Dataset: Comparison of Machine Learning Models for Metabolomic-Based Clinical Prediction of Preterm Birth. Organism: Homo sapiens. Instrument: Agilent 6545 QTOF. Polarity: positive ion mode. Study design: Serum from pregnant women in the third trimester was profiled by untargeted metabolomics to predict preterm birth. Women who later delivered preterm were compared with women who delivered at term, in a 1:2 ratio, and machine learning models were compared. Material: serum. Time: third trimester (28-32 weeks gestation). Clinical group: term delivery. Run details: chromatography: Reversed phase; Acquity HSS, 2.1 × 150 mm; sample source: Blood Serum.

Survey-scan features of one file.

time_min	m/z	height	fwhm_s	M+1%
3.70	158.096	1.8e3	5	-
3.70	344.156	1.2e3	3	-
3.70	184.097	1.3e3	3	-
3.71	283.172	7.4e2	3	-
3.71	238.104	9.7e2	5	-
3.71	161.064	9.3e2	3	-
3.71	300.200	6.5e2	4	-
3.72	259.114	3.9e3	3	13
3.72	137.559	6.3e2	2	-
3.72	81.017	3.0e3	3	-
3.72	213.109	3.0e3	5	-
3.72	209.137	2.1e3	3	-
3.72	131.049	1.8e3	4	-
3.72	142.054	1.1e3	3	-
3.73	225.043	3.1e3	3	10
3.73	122.045	2.4e3	3	-
3.73	180.578	8.7e2	3	-
3.73	160.064	7.9e2	2	-
3.73	114.055	6.7e2	3	-
3.73	163.073	3.2e3	3	-
3.73	240.120	1.6e3	4	-
3.73	110.535	1.2e3	4	-
3.73	130.029	1.1e3	3	-
3.73	335.157	7.7e2	4	-
3.73	136.046	7.6e2	4	-
3.74	169.086	1.6e3	3	-
3.74	200.089	1.5e3	4	-
3.74	249.070	1.4e3	3	-
3.74	102.032	1.4e3	3	-
3.74	187.096	1.2e3	7	-
3.74	151.078	9.2e2	4	-
3.74	193.092	6.7e2	3	-
3.75	207.062	2.0e3	7	-
3.75	243.054	9.4e2	6	-
3.75	653.361	1.8e3	3	-
3.76	252.133	9.6e2	3	-
3.76	184.058	8.0e2	3	-
3.76	159.113	1.3e3	3	-
3.76	352.222	7.1e2	3	-
3.77	245.099	4.4e3	3	8
3.77	330.177	2.1e3	3	19
3.77	171.064	6.4e2	5	-
3.77	129.102	1.7e3	4	-
3.77	239.138	8.7e2	5	-
3.78	180.099	4.3e3	4	-
3.78	319.135	2.4e3	3	16
3.78	140.107	2.3e3	3	-
3.78	122.053	1.3e3	9	-
3.78	155.106	9.3e2	4	-
3.78	195.098	3.6e3	8	12
3.79	343.031	4.1e3	3	10
3.79	359.166	1.2e3	4	-
3.79	446.225	6.5e2	18	-
3.80	133.538	1.0e3	8	-
3.80	144.101	3.6e3	4	-
3.80	125.107	2.1e3	3	-
3.80	283.114	1.1e3	8	-
3.81	556.308	1.2e3	9	-
3.81	617.313	1.1e3	8	33
3.81	388.182	7.8e2	6	-
3.81	293.098	6.6e2	6	-
3.82	271.114	2.3e3	10	-
3.82	165.091	9.8e2	3	-
3.82	432.208	7.5e2	3	-
3.82	102.091	2.5e3	4	-
3.82	178.083	1.9e3	4	-
3.82	453.244	1.5e3	4	63
3.83	229.104	4.5e3	4	9
3.83	546.295	1.2e3	17	28
3.83	431.232	1.3e3	11	-
3.83	160.169	9.2e2	4	-
3.83	139.075	7.7e2	6	-
3.84	246.169	3.5e3	3	-
3.84	295.129	1.1e3	4	-
3.84	113.025	1.0e3	3	-
3.84	361.172	7.4e2	3	-
3.84	272.125	6.3e2	5	-
3.85	505.300	2.1e3	10	23
3.85	290.158	1.4e3	3	-
3.85	146.059	1.1e3	4	-
3.85	144.080	9.4e2	5	-
3.85	111.080	7.8e2	7	-
3.85	291.130	7.6e2	4	-
3.85	483.256	2.8e3	15	-
3.85	248.128	1.1e3	4	-
3.86	225.073	3.3e3	13	12
3.86	294.132	1.8e3	5	-
3.86	118.065	9.6e2	3	-
3.86	142.976	1.0e3	63	-
3.86	152.068	7.1e2	3	-
3.87	185.115	2.6e3	3	-
3.87	307.127	2.5e3	7	20
3.87	243.083	2.5e3	6	-
3.87	484.260	7.5e2	17	-
3.87	280.123	7.0e2	3	-
3.87	215.088	3.2e3	4	-
3.87	285.129	1.6e3	7	-
3.87	524.282	9.9e2	3	-
3.88	195.098	4.2e3	4	-
3.88	138.091	1.1e3	4	-
3.89	101.950	1.6e3	123	-
3.89	196.095	1.5e3	3	-
3.89	171.065	1.4e3	5	-
3.89	250.083	7.2e2	5	-
3.89	115.075	6.4e2	7	-
3.90	193.046	3.5e3	4	12
3.90	256.024	1.3e3	4	-
3.90	310.127	6.6e2	6	-
3.91	330.177	1.8e3	4	21
3.91	257.135	1.1e3	9	-
3.91	199.057	3.1e3	3	10
3.91	233.126	2.7e3	4	-
3.91	240.159	9.9e2	3	-
3.92	243.119	2.6e3	11	14
3.92	125.107	2.2e3	4	-
3.92	179.127	1.8e3	3	-
3.92	88.039	1.8e3	4	-
3.92	359.166	1.2e3	8	-
3.93	374.203	4.5e3	3	21
3.93	246.169	4.0e3	3	-
3.93	208.094	1.6e3	3	-
3.93	125.541	7.3e2	6	-
3.93	490.250	6.4e2	8	-
3.93	125.059	3.7e3	3	8
3.93	289.124	2.9e3	4	18
3.93	224.090	2.4e3	2	-
3.93	191.029	1.7e3	4	-
3.93	521.295	8.7e2	10	-
3.93	225.159	7.7e2	4	-
3.93	185.012	6.5e2	3	-
3.93	101.059	6.4e2	6	-
3.94	122.096	3.4e3	12	-
3.94	195.063	2.5e3	8	-
3.94	147.041	1.6e3	3	-
3.94	445.231	7.0e2	3	-
3.94	194.117	1.6e3	3	-
3.95	303.131	1.2e3	4	-
3.95	256.116	1.2e3	6	-
3.95	344.226	1.0e3	3	-
3.95	247.079	7.3e2	3	-
3.96	404.214	3.3e3	8	20
3.96	176.068	1.5e3	4	-
3.96	101.021	1.2e3	4	-
3.96	263.073	1.8e3	3	-
3.96	124.076	1.0e3	4	-
3.96	105.033	7.5e2	3	-
3.97	192.062	4.5e3	3	-
3.97	163.039	1.5e3	4	-
3.97	170.081	1.4e3	3	-
3.97	255.170	1.1e3	4	-
3.97	211.057	1.1e3	5	-
3.97	499.250	1.0e3	4	33
3.98	183.100	3.3e3	7	10
3.98	203.028	8.2e2	4	-
3.98	589.318	3.2e3	8	25
3.98	257.098	1.7e3	10	-
3.98	183.062	1.3e3	5	-
3.99	543.278	1.3e3	7	30
3.99	144.081	4.2e3	3	11
3.99	158.048	3.3e3	4	22
3.99	654.346	1.6e3	6	35
3.99	501.266	1.2e3	10	32
4.00	189.013	3.1e3	3	-
4.00	388.219	2.4e3	4	22
4.00	137.534	2.3e3	3	-
4.00	151.073	2.2e3	3	-
4.00	764.429	2.0e3	5	-
4.00	427.230	7.2e2	6	-
4.01	305.147	1.3e3	4	-
4.01	198.110	9.4e2	6	-
4.01	265.104	8.5e2	7	-
4.01	167.031	7.0e2	3	-
4.01	603.333	6.7e2	15	-
4.01	444.245	6.4e2	17	-
4.01	179.067	4.5e3	4	10
4.01	559.308	2.4e3	7	-
4.01	542.300	1.9e3	18	-
4.01	839.450	9.6e2	17	-
4.01	557.293	9.0e2	14	-
4.01	97.065	8.2e2	7	-
4.01	215.023	6.7e2	7	-
4.01	601.318	6.5e2	6	-
4.02	290.158	2.5e3	4	-
4.02	728.382	1.9e3	5	34
4.02	204.159	6.5e2	7	-
4.02	363.161	1.8e3	3	-
4.02	612.334	1.0e3	15	-
4.02	158.117	8.1e2	7	-
4.02	192.100	7.0e2	14	-
4.03	700.387	2.9e3	14	37
4.03	386.203	1.8e3	14	-
4.03	307.161	8.0e2	5	-
4.03	202.089	7.2e2	3	-
4.03	223.152	6.7e2	4	-
4.03	255.120	3.0e3	9	-
4.04	667.377	1.4e3	7	-
4.04	289.151	9.7e2	21	-
4.04	251.088	6.6e2	7	-
4.04	317.154	6.4e2	4	-
4.04	196.058	1.6e3	4	-
4.05	189.050	1.4e3	3	-
4.05	128.070	6.6e2	4	-
4.05	265.152	6.4e2	4	-
4.05	524.282	1.8e3	7	43
4.05	213.073	1.3e3	4	-
4.05	463.289	9.6e2	9	-
4.06	616.368	1.3e3	10	-
4.06	308.688	1.1e3	10	-
4.07	595.327	7.5e2	15	-
4.07	100.075	2.4e3	8	-
4.07	165.048	1.9e3	4	-
4.07	123.091	8.1e2	57	-
4.08	293.185	2.5e3	3	21
4.08	147.030	1.3e3	46	-
4.08	169.084	8.6e2	10	-
4.08	211.057	1.4e3	3	-
4.09	366.237	3.6e3	3	-
4.09	414.198	8.9e2	4	-
4.10	235.070	1.0e3	4	-
4.10	128.106	6.3e2	4	-
4.10	209.078	3.2e3	8	13
4.10	594.324	2.3e3	14	-
4.10	441.245	1.6e3	5	-
4.10	115.040	9.9e2	4	-
4.10	275.079	9.6e2	6	-
4.10	127.038	7.3e2	4	-
4.10	398.203	7.0e2	11	-
4.10	254.174	6.7e2	4	-
4.11	289.124	4.6e3	3	12
4.11	640.359	2.1e3	12	27
4.11	339.187	6.3e2	3	-
4.12	255.083	1.5e3	5	-
4.12	632.362	6.5e2	5	45
4.12	264.124	1.7e3	4	-
4.12	335.658	7.6e2	7	41
4.12	177.050	7.6e2	4	-
4.13	61.007	1.2e3	63	-
4.13	123.080	6.8e2	4	-
4.13	243.083	1.2e3	3	-
4.13	472.240	6.7e2	7	-
4.14	186.068	1.1e3	3	-
4.14	307.161	8.5e2	8	-
4.14	153.090	7.2e2	6	-
4.14	203.139	2.3e3	3	-
4.14	251.124	2.2e3	3	15
4.14	177.100	8.1e2	3	-
4.14	202.084	6.8e2	4	-
4.15	163.073	4.6e3	3	8
4.15	201.109	1.3e3	4	-
4.15	141.091	1.2e3	4	-
4.15	95.049	1.2e3	4	-
4.16	245.185	2.8e3	3	11
4.17	189.050	1.4e3	4	-
4.17	205.084	1.0e3	5	-
4.17	183.033	6.3e2	5	-
4.17	185.078	2.6e3	4	-
4.17	221.128	1.5e3	3	-
4.17	202.596	1.1e3	3	-
4.17	753.448	9.2e2	3	51
4.18	152.036	1.2e3	3	-
4.18	253.153	8.1e2	4	-
4.18	213.073	3.0e3	3	12
4.18	509.271	1.1e3	18	-
4.19	263.051	3.1e3	3	12
4.19	223.059	7.3e2	3	-
4.19	224.029	6.9e2	4	-
4.19	105.033	3.3e3	3	-
4.19	626.350	3.2e3	22	29
4.19	811.455	2.5e3	14	39
4.19	180.065	2.1e3	4	-
4.19	670.376	2.1e3	16	-
4.19	202.047	1.2e3	3	-
4.19	765.421	1.1e3	27	-
4.19	778.445	9.2e2	13	-
4.19	218.063	8.0e2	3	-
4.19	149.023	7.8e2	5	-
4.20	160.133	2.1e3	3	-
4.20	333.149	1.9e3	4	-
4.20	114.128	7.7e2	4	-
4.20	291.166	1.2e3	6	-
4.20	207.100	1.1e3	6	-
4.21	197.115	1.9e3	8	-
4.21	227.149	1.7e3	3	-
4.22	407.187	1.2e3	3	-
4.22	278.098	8.7e2	6	-
4.22	193.143	1.4e3	6	-
4.22	222.148	9.1e2	3	-
4.23	123.080	1.2e3	5	-
4.23	603.789	1.5e3	3	55
4.23	610.319	7.1e2	9	-
4.24	235.093	2.4e3	5	-
4.24	116.107	8.3e2	4	-
4.24	513.303	7.9e2	3	-
4.24	510.757	6.8e2	4	62
4.24	217.098	1.3e3	4	-
4.24	287.145	1.2e3	4	-
4.25	653.368	2.0e3	17	-
4.25	635.350	1.4e3	7	-
4.25	504.777	7.5e2	10	-
4.25	129.091	8.3e2	4	-
4.25	294.085	7.3e2	5	-
4.26	705.392	1.8e3	13	-
4.26	364.222	1.2e3	15	-
4.26	253.140	8.7e2	4	-
4.26	668.362	8.5e2	14	-
4.26	207.062	1.4e3	11	-
4.26	175.073	1.3e3	4	-
4.26	361.152	7.4e2	5	-
4.26	636.350	6.5e2	11	-
4.27	269.098	8.5e2	5	-
4.27	727.435	6.6e2	13	-
4.28	223.144	3.4e3	4	16
4.28	950.517	8.1e2	12	58
4.28	177.052	2.2e3	4	-
4.28	169.086	1.8e3	6	-
4.28	206.078	1.3e3	3	-
4.28	152.070	6.6e2	4	-
4.28	162.128	6.5e2	4	-
4.29	319.169	7.8e2	5	-
4.29	737.418	2.8e3	21	-
4.29	208.094	1.9e3	3	-
4.29	273.130	1.5e3	4	-
4.29	109.064	6.6e2	6	-
4.30	227.089	4.1e3	3	12
4.30	372.219	9.1e2	8	-
4.30	215.022	8.6e2	6	-
4.30	135.080	6.3e2	5	-
4.30	254.174	1.2e3	3	-
4.30	555.312	7.1e2	20	-
4.30	712.386	6.2e2	10	-
4.31	363.197	3.5e3	3	14
4.31	234.109	2.8e3	3	13
4.31	267.119	2.2e3	9	15
4.31	271.114	1.7e3	5	-
4.31	552.313	1.7e3	5	-
4.31	170.096	9.1e2	4	-
4.31	430.746	8.9e2	9	-
4.31	876.492	8.5e2	30	-
4.31	194.115	8.0e2	6	-
4.31	432.278	7.6e2	3	-
4.31	706.394	7.3e2	14	-
4.31	781.444	2.2e3	15	42
4.31	450.742	7.9e2	9	50
4.31	539.272	7.0e2	4	50
4.32	202.180	1.2e3	4	-
4.32	738.421	1.0e3	23	37
4.32	574.356	6.9e2	5	-
4.32	418.229	6.6e2	14	-
4.32	210.043	6.6e2	5	-
4.33	254.135	9.6e2	5	-
4.33	134.060	8.4e2	4	-
4.33	723.403	8.2e2	16	50
4.33	560.311	7.5e2	11	-
4.33	158.117	6.4e2	4	-
4.33	923.526	1.2e3	9	29
4.34	386.203	1.4e3	4	25
4.34	420.257	7.6e2	14	-
4.34	779.432	7.4e2	27	-
4.34	214.105	1.8e3	3	-
4.34	733.329	1.4e3	3	73
4.34	275.140	1.3e3	4	-
4.35	136.075	9.8e2	7	-
4.35	620.339	8.2e2	16	54
4.35	441.738	8.2e2	11	-
4.36	114.091	1.8e3	4	-
4.36	179.067	1.3e3	4	-
4.36	189.050	7.5e2	4	-
4.36	247.140	7.5e2	3	-
4.36	154.086	3.6e3	3	-
4.37	400.219	1.6e3	14	-
4.37	583.309	6.5e2	7	-
4.38	303.140	2.8e3	7	13
4.38	166.123	1.5e3	3	-
4.38	419.756	1.5e3	11	-
4.38	120.055	1.2e3	3	-
4.38	248.125	6.4e2	3	-
4.38	253.104	4.6e3	8	14
4.39	213.110	4.7e3	4	-
4.39	161.057	1.5e3	3	-
4.39	816.460	1.2e3	15	-
4.39	451.213	6.6e2	3	-
4.39	721.388	6.4e2	5	45
4.39	239.088	3.1e3	16	13
4.39	497.272	2.2e3	21	47
4.39	427.753	7.4e2	11	-
4.39	475.791	7.0e2	12	-
4.39	293.083	6.7e2	3	-
4.40	235.070	1.4e3	3	-
4.40	478.308	9.6e2	11	-
4.40	209.078	4.4e3	7	-
4.40	498.275	6.3e2	22	-
4.41	377.176	9.2e2	4	-
4.41	183.101	8.2e2	7	-
4.41	501.293	2.0e3	10	-
4.41	506.778	7.3e2	14	-
4.41	284.147	6.3e2	4	-
4.42	223.093	4.0e3	6	11
4.42	477.305	3.5e3	10	-
4.42	172.133	1.2e3	3	-
4.43	303.167	1.1e3	13	-
